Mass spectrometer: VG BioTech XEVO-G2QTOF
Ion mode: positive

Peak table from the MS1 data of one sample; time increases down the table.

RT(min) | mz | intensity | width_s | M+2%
12.68 | 224.168 | 4.7e2 | 3 | -
12.68 | 146.981 | 7.7e2 | 3 | -
12.68 | 236.144 | 5.5e2 | 1 | -
12.68 | 224.164 | 5.0e2 | 1 | -
12.68 | 351.190 | 3.9e2 | 2 | -
12.68 | 234.966 | 6.5e2 | 2 | -
12.69 | 254.160 | 3.8e2 | 1 | -
12.69 | 130.159 | 3.9e2 | 2 | -
12.69 | 236.961 | 3.9e2 | 1 | -
12.69 | 112.086 | 4.4e2 | 1 | -
12.70 | 111.092 | 5.2e2 | 3 | -
12.70 | 525.225 | 5.4e2 | 5 | -
12.70 | 224.165 | 5.3e2 | 0 | -
12.70 | 142.126 | 4.2e2 | 1 | -
12.71 | 153.138 | 5.6e2 | 2 | -
12.71 | 289.144 | 7.1e2 | 2 | -
12.71 | 349.186 | 4.2e2 | 1 | -
12.72 | 234.971 | 3.8e2 | 1 | -
12.72 | 112.087 | 4.4e2 | 4 | -
12.72 | 236.960 | 3.8e2 | 1 | -
12.72 | 349.180 | 4.3e2 | 3 | -
12.73 | 224.168 | 4.1e2 | 2 | -
12.74 | 146.982 | 7.0e2 | 1 | -
12.74 | 365.166 | 5.1e2 | 1 | -
12.74 | 335.199 | 4.9e2 | 5 | -
12.74 | 236.964 | 4.5e2 | 1 | -
12.75 | 525.229 | 5.7e2 | 4 | -
12.75 | 146.979 | 8.8e2 | 2 | -
12.75 | 124.087 | 6.1e2 | 5 | -
12.75 | 367.192 | 4.1e2 | 1 | -
12.76 | 349.174 | 4.6e2 | 1 | -
12.76 | 111.090 | 4.1e2 | 1 | -
12.76 | 234.965 | 7.0e2 | 2 | -
12.77 | 236.961 | 4.6e2 | 1 | -
12.77 | 146.981 | 7.7e2 | 1 | -
12.77 | 284.911 | 9.0e2 | 1 | -
12.77 | 110.008 | 7.9e2 | 0 | -
12.77 | 409.184 | 5.9e2 | 1 | -
12.77 | 182.023 | 5.4e2 | 1 | -
12.77 | 286.909 | 4.8e2 | 1 | -
